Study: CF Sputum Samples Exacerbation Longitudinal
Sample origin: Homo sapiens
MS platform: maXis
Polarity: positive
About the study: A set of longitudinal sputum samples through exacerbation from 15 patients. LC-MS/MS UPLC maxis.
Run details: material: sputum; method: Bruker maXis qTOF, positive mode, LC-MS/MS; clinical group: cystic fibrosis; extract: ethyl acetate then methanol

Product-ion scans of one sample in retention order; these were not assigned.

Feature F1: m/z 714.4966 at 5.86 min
strong (>30%): 282.2809
medium (5-30%): 119.0854 120.0943 132.0780 166.0858 193.0309 214.1538 283.2878 284.1285 297.2343 300.2914 437.3599 484.0121 579.9368

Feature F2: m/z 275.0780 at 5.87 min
strong (>30%): 107.0852 135.0812 169.0520 173.0123 234.9543
medium (5-30%): 110.9742 133.0381 136.9896 140.9829 152.9446 177.9129 194.8956 202.0002 243.1434

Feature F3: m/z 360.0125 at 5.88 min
strong (>30%): 169.0458 178.0589 256.0460 268.9263 270.9175 284.8782 294.8759 310.8866 320.8988 324.8552 324.9018 338.9048 339.0061 342.2531

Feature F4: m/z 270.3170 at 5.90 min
strong (>30%): 91.0545 107.0849 128.9880 135.0811 136.9916 158.1919
medium (5-30%): 98.9744 99.9799 105.0289 114.0397 136.0831 164.9259 185.9087 201.9465

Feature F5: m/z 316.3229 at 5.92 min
strong (>30%): 106.0889 131.9751 207.9351 230.9522 247.1349 298.3105 299.3327 316.3236
medium (5-30%): 135.0839 140.9218 184.9142 222.0005 265.1343 270.9994

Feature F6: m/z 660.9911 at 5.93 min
strong (>30%): 132.1031 267.1538 285.1929 359.9084 429.6692 437.1934 448.4209 450.9150 453.1576 479.1881 481.1989 497.1964 519.7910 587.3024

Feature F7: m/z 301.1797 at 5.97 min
strong (>30%): 107.0846 135.9879 141.0258 146.9962 154.9427 214.9263 216.9296 224.9190 230.9298 231.9228 254.2837 261.0863 265.0760 267.9383

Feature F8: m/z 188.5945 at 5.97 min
strong (>30%): 89.9432 117.9621 128.9315 128.9947 129.0626 142.9942 156.0471 156.0794 158.9769 161.0993 165.0880 166.1448 168.0807 175.9648

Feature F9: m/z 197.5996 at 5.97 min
strong (>30%): 158.9723 174.9721 176.9796
medium (5-30%): 98.9735 138.0741 138.9570 140.9613 147.0780 151.0901 156.0803 156.9624 165.0836 170.9660 175.9883

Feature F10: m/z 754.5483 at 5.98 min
strong (>30%): 145.0938 319.1840 337.1143 339.2537 382.2683 437.1935 439.1931 467.3448 477.2232 499.3199 557.5595 661.6860 714.9653 754.5457

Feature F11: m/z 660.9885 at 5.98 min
strong (>30%): 104.1091 119.0866 186.0254 187.1509 327.1513 393.2094 437.1980 455.8986 467.1729 473.7602 503.1339 512.2637 552.2386 570.7571

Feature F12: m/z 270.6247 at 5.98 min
strong (>30%): 107.0856 135.0811 136.0859 136.9341 201.9691
medium (5-30%): 140.9860 142.1601 150.0475 155.0542 198.0652 212.9208 229.0477 231.9453 242.9324

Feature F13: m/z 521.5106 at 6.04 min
strong (>30%): 184.0734 368.9734 474.8307 480.4845 481.2238 482.2229 498.4945
medium (5-30%): 372.0226 415.3723 418.3263 442.4870 451.4815 453.4966 507.4951

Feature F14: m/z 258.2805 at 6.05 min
strong (>30%): 198.9221 216.9343 218.9368 234.9515 236.9464 254.9590
medium (5-30%): 107.0860 135.0843 140.9847 141.0404 168.9009 168.9708 169.0251 201.0030

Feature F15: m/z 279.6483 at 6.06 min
strong (>30%): 95.0921 104.1067 112.9924 135.0806 146.9142 170.0669 180.9588 183.9169 184.0734 191.1084 198.9486 219.1748 230.9311 263.9431

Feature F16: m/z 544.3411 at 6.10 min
strong (>30%): 104.1085 150.9673 184.0742 386.4737 424.9710 452.0004 480.4801 483.2569 507.5327 544.3439
medium (5-30%): 339.9815 397.4752 425.9521 500.4901

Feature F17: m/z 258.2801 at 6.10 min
strong (>30%): 133.9832 173.1694 191.9402 198.9190 200.9297 213.9617 218.9423 219.9356 234.9504 235.9451 236.9478 254.9622 255.9632
medium (5-30%): 110.9788

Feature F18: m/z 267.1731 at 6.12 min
strong (>30%): 98.9850
medium (5-30%): 118.9195 119.0953 120.9289 134.9456 155.9228 177.1174 182.9384 185.9006 192.9479 200.9578 230.9366 231.9346 237.0224

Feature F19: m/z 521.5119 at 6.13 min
strong (>30%): 184.0779 442.4842 451.4957 480.4938 498.4923 507.5093
medium (5-30%): 318.8747 321.9633 330.9853 386.4666 424.4894 442.9841 451.9870 489.5133

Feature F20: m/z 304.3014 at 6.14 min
strong (>30%): 125.0005 166.9292 183.9277 195.9089 206.8860 211.0547 234.9203 248.9466 254.9104 257.8900 261.1409 266.8546 269.9193 276.8922

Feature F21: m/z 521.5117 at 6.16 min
strong (>30%): 146.9810 147.9920 184.0778 339.2928 386.9793 422.3207 424.4742 451.4972 459.2470 460.2487 474.7960 498.4929 507.4979 519.3263

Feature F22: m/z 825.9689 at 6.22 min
strong (>30%): 825.9714
medium (5-30%): 335.1877 497.2009 583.7581 632.1819 660.7905 661.8959 662.7462 707.6723 727.2194 729.1581 744.1092 758.7076 771.6501

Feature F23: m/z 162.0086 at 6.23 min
strong (>30%): 104.0136 104.0563 106.9652 120.0830 124.8959 124.9715 133.9809 134.0984 134.9432 138.9513 140.9572 142.9918 145.9556 146.0855

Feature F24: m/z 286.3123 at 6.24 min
strong (>30%): 118.9208 125.9881 136.9326 139.1367 184.0736 190.9049 195.8922 198.9682 229.9914 230.9341 252.9030 252.9346 268.3039 269.9259

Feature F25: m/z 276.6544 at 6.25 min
strong (>30%): 99.9889 104.1091 112.9902 152.9522 162.9394 169.0872 169.9708 184.0730 192.9492 200.9494 212.9498 213.9223 234.9566 259.7694

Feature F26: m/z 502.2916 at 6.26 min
strong (>30%): 95.0882 109.0999 120.9671 164.0091 184.0850 194.9490 247.9584 300.8937 309.1625 314.0739 339.2925 340.2942 383.8887 402.9695

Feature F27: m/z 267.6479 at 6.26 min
strong (>30%): 112.9924 162.9473 184.0747 198.9700
medium (5-30%): 104.1063 124.9980 131.0019 136.9300 180.9586 181.0296 192.9535 208.0095 216.9807 240.0371

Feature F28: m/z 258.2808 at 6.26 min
strong (>30%): 136.9339 180.9171 200.9261 218.9363 232.9618 236.9408
medium (5-30%): 131.0348 136.9853 154.9407 170.9686 172.9573 182.9331 196.9046 216.9349

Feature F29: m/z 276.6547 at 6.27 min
strong (>30%): 104.1077 112.9930 152.9541 160.9932 180.9589 184.0736 194.9110 210.9652 234.9528 255.0006
medium (5-30%): 212.0148 226.0206 232.9314 271.9700

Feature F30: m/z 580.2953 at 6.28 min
strong (>30%): 104.1079 478.2679 534.2845
medium (5-30%): 136.0807 255.0120 412.3560 437.2022 475.2159 476.8277 479.2674 482.7231 483.2111 494.9225 535.2804

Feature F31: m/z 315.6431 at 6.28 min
strong (>30%): 145.0866 159.0572 160.9326 163.0146 184.0745 192.9590 195.9869 254.2150 254.8786 256.0014 262.9256 285.0921 293.8979 295.1916

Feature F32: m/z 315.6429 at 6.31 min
strong (>30%): 105.1105 159.0473 167.0438 172.9521 176.0490 213.0979 213.2461 238.1728 240.0377 262.9159 264.7974 271.9602 278.0757 290.8977

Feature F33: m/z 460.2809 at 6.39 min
strong (>30%): 175.0312 176.9879 251.1716 278.9759 310.9216 338.2187 362.8556 381.8754 417.2344 418.2471
medium (5-30%): 297.9047 337.3263 337.9004 341.9071

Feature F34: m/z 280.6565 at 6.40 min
strong (>30%): 104.1077 112.9919 136.9319 139.0334 162.9485 184.0743 192.9588 228.9824
medium (5-30%): 118.9209 124.9992 154.9416 198.9682 210.9686 252.0492

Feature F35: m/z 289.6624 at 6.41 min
strong (>30%): 104.1044 112.9934 130.9998 136.9305 139.0264 166.9744 184.0746 199.0412 210.9654 229.9432 233.8983 255.0534 260.1256 261.1537

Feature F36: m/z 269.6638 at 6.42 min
strong (>30%): 98.9874 124.9938 140.9600 150.0327 162.9333 164.9285 174.9022 183.0138 209.1306 221.9264 228.9884 231.9544 242.9944 247.9835

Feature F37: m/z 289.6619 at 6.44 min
strong (>30%): 104.1152 146.9769 149.0349 157.8547 162.9435 184.0756 210.9651 222.9029 237.9947 244.9248 250.9273 256.0109 256.2753 259.9298

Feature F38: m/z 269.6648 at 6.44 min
strong (>30%): 100.9893 136.9294 145.0290 151.9794 154.9433 182.9196 186.9032 215.0868 223.9530 228.9453 229.9673 236.9335 244.9622 260.9254

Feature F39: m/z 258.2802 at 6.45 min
strong (>30%): 105.1065 118.9220 124.9758 134.9432 152.9525 158.9292 162.9511 192.9369 198.9155 200.9289 230.9341 234.9409 236.9461 254.9532

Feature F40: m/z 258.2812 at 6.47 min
strong (>30%): 118.9222 183.8980 194.9171 198.9173 217.9303 218.9372 234.9417 236.9491 254.9587
medium (5-30%): 106.9632 152.0284 179.9708 192.9656 216.9273

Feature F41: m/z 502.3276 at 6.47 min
strong (>30%): 104.1113 105.1105 177.0300 256.9735 305.0402 339.2905 372.9521 375.8248 401.1617 404.2889 443.2538 444.2598 445.2788
medium (5-30%): 251.1779

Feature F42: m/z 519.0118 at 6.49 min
strong (>30%): 104.1091 184.0725 424.4778 442.4984 451.4908 504.3535 507.5014
medium (5-30%): 294.0426 361.1025 395.4818 401.3212 404.4941 432.4997 450.2693

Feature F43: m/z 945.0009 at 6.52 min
strong (>30%): 394.8528 409.2621 458.2216 464.3039 477.7233 654.1566 741.1047 776.9165 789.5150 792.6776 798.1163 844.6542 854.7343 878.9414

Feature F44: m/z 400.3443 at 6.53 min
strong (>30%): 144.1031 283.2645 357.8725 400.3400
medium (5-30%): 103.0760 115.9583 153.0707 256.2626 293.0776 296.8751 315.8681 341.2709 344.1777 388.9393

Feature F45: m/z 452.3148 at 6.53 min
strong (>30%): 280.3035 281.3096 298.3093 413.2622
medium (5-30%): 155.0047 181.0831 186.0254 221.1237 281.8319 332.8819 369.1760 380.3602 430.2129 448.8593

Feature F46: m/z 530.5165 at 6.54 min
strong (>30%): 104.1052 471.2875 472.2863
medium (5-30%): 194.9963 389.2651 425.3198 436.3116 440.1689 442.9715 480.4764 493.8118 502.8259 506.5367 519.0198

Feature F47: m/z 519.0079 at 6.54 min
strong (>30%): 232.1333 375.8634 386.4776 388.3390 401.4926 418.7171 442.4846 444.9130 451.4870 452.0018 457.2040 474.0374 498.5121 517.3602

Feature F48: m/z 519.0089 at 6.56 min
strong (>30%): 104.1101 140.9572 263.0837 316.0839 354.1512 369.9297 422.8362 424.4767 435.1194 442.4817 480.4858 489.7163 494.2675 497.2258

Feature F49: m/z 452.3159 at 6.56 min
strong (>30%): 97.0839 112.1118 155.0146 198.9513 280.2990 293.0844 327.8932 368.9045 374.0675 414.2535 414.8654 421.1314 434.3061 452.3137

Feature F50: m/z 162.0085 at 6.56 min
strong (>30%): 98.0018 106.9652 111.9622 115.9669 116.9312 133.9786 134.0968 134.9432 135.1075 145.0746 146.0870
medium (5-30%): 101.9496 124.9693 138.9607

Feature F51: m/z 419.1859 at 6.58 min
strong (>30%): 419.1904
medium (5-30%): 158.0423 172.1181 237.9271 239.0551 273.8473 286.0338 293.8993 294.1347 306.9131 330.3874 340.8628 378.8596 417.2564

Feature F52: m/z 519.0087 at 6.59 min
strong (>30%): 104.1080 228.0368 373.1520 411.0234 424.4789 442.4959 446.9976 451.4891 456.8057 481.0044 498.4890 517.3015 517.3618 517.3934

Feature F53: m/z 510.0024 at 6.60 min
strong (>30%): 339.2934 508.3799
medium (5-30%): 104.1079 155.0096 184.0793 229.0447 230.2511 258.1137 340.3124 370.8834 439.2390 441.8246 507.3751 507.8903

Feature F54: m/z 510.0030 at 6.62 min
strong (>30%): 104.1090 339.2874 508.3741
medium (5-30%): 90.9786 149.1345 176.9956 184.0789 300.9109 352.8710 439.4934 453.2084 479.5346 480.4764 507.2626

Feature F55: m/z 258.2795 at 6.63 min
strong (>30%): 124.9760 130.9984 154.9442 199.9153 200.9272 204.9213 212.9214 218.9354 230.9310 234.9405 236.9476 252.9473 254.9594 256.1096

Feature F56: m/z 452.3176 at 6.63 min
strong (>30%): 280.2993 298.3134 334.8744 370.8899 378.2807
medium (5-30%): 155.0152 258.9393 268.0979 270.9175 311.8734 320.8679 321.8812 341.2472 383.1716

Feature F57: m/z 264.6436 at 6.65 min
strong (>30%): 118.9240 136.9317 161.9624 170.1058 203.1332 212.9353 221.1474 232.0029 239.9399
medium (5-30%): 160.8443 166.9281 180.9513 202.9489 242.9696

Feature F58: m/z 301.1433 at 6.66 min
strong (>30%): 100.9913 118.9209 136.9332 149.9864 154.9408 162.0733 194.9091 196.9102 210.9333 212.9138 223.1496 228.9753 251.9133 262.9288

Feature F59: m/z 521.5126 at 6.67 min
strong (>30%): 339.9815 389.1120 418.3303 432.4857 438.8511 442.4884 442.4965 446.8335 452.5012 493.4581 498.5022
medium (5-30%): 144.0767 451.4940 453.0093

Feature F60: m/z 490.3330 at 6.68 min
strong (>30%): 98.9795 134.9957 301.1527 318.3216 336.3233 366.8700 367.8274 368.8520 385.1531 414.2859 416.3300 424.8357 429.2197 464.3167
